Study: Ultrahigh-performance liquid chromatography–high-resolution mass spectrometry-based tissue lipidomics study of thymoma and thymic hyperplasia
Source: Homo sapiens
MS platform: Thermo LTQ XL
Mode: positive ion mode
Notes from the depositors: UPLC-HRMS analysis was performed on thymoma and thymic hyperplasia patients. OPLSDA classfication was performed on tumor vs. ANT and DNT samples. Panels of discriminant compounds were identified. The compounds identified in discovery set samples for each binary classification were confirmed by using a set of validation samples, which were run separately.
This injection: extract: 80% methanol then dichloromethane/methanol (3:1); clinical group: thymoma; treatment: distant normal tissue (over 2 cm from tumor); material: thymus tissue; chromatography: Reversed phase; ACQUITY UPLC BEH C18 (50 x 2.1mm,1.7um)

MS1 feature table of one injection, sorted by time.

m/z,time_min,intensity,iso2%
548.517,4.91,6.6e4,4
121.122,4.93,8.3e4,-
826.593,4.93,2.2e4,9
876.556,4.93,4.3e3,-
457.434,4.93,3.9e3,-
804.550,4.95,7.7e3,-
196.815,4.95,5.9e3,-
273.493,4.95,4.2e3,-
118.086,5.00,7.6e4,-
171.149,5.00,3.9e4,-
654.564,5.00,1.1e4,-
447.381,5.00,9.2e3,-
678.504,5.00,6.4e3,-
416.372,5.00,4.1e3,-
686.554,5.02,8.5e3,-
686.179,5.02,5.1e3,38
196.812,5.02,5.0e3,-
574.533,5.04,2.8e4,6
531.349,5.04,4.8e3,-
388.392,5.04,4.1e3,-
714.210,5.04,3.7e3,-
652.549,5.08,1.2e4,-
175.163,5.08,4.6e3,-
116.143,5.10,3.8e4,-
584.559,5.10,1.8e4,-
680.580,5.10,9.3e3,-
196.807,5.12,5.4e3,-
771.520,5.12,4.7e3,-
626.212,5.13,5.2e3,-
526.517,5.15,6.6e3,-
754.536,5.17,2.8e4,-
704.520,5.17,9.5e3,-
678.564,5.17,8.7e3,-
830.567,5.21,4.7e4,9
594.483,5.21,3.8e3,-
141.113,5.25,1.2e4,-
331.339,5.27,3.9e3,-
196.810,5.30,5.3e3,-
304.299,5.30,4.8e3,-
726.529,5.32,8.1e4,5
144.101,5.32,1.0e4,-
754.558,5.32,3.8e3,-
698.497,5.34,2.5e4,8
251.143,5.34,7.7e3,-
137.045,5.38,7.1e3,-
1153.718,5.40,4.6e4,18
1170.742,5.40,8.7e3,-
946.634,5.40,6.1e3,-
369.351,5.42,5.8e4,-
860.563,5.42,1.5e4,19
774.561,5.42,9.4e3,-
886.578,5.42,5.7e3,-
386.376,5.42,5.1e3,-
622.480,5.42,4.9e3,-
145.169,5.43,6.9e4,-
826.593,5.43,4.2e4,8
795.562,5.43,1.2e4,-
804.551,5.43,4.5e3,-
158.117,5.43,4.0e3,-
808.510,5.45,1.1e4,-
727.572,5.45,1.0e4,-
771.562,5.45,9.9e3,-
856.582,5.45,9.4e3,-
488.392,5.45,5.4e3,-
116.106,5.47,2.3e4,-
788.520,5.49,2.9e4,15
792.551,5.49,2.4e4,14
510.486,5.49,1.4e4,-
338.341,5.49,1.3e4,-
221.060,5.49,1.1e4,-
272.937,5.49,8.3e3,-
796.564,5.49,5.2e3,-
614.454,5.49,4.0e3,-
712.489,5.49,3.8e3,-
494.968,5.49,3.8e3,-
384.346,5.50,3.9e4,-
324.216,5.50,3.3e4,-
267.982,5.50,3.0e4,-
677.557,5.50,2.9e4,11
487.038,5.50,1.5e4,-
356.939,5.50,1.1e4,-
223.148,5.50,9.7e3,-
518.913,5.50,6.6e3,-
318.943,5.50,6.5e3,-
744.383,5.50,5.4e3,-
218.138,5.50,5.2e3,-
307.054,5.50,4.2e3,-
259.966,5.50,3.7e3,-
118.086,5.52,8.2e4,-
265.008,5.52,1.9e4,-
379.000,5.52,1.5e4,-
238.094,5.52,9.6e3,-
122.080,5.52,9.5e3,-
146.165,5.52,7.2e3,-
305.078,5.52,5.3e3,-
224.956,5.52,5.1e3,-
806.625,5.52,4.5e3,-
412.929,5.52,4.2e3,-
791.560,5.52,3.8e3,-
384.934,5.54,2.8e4,-
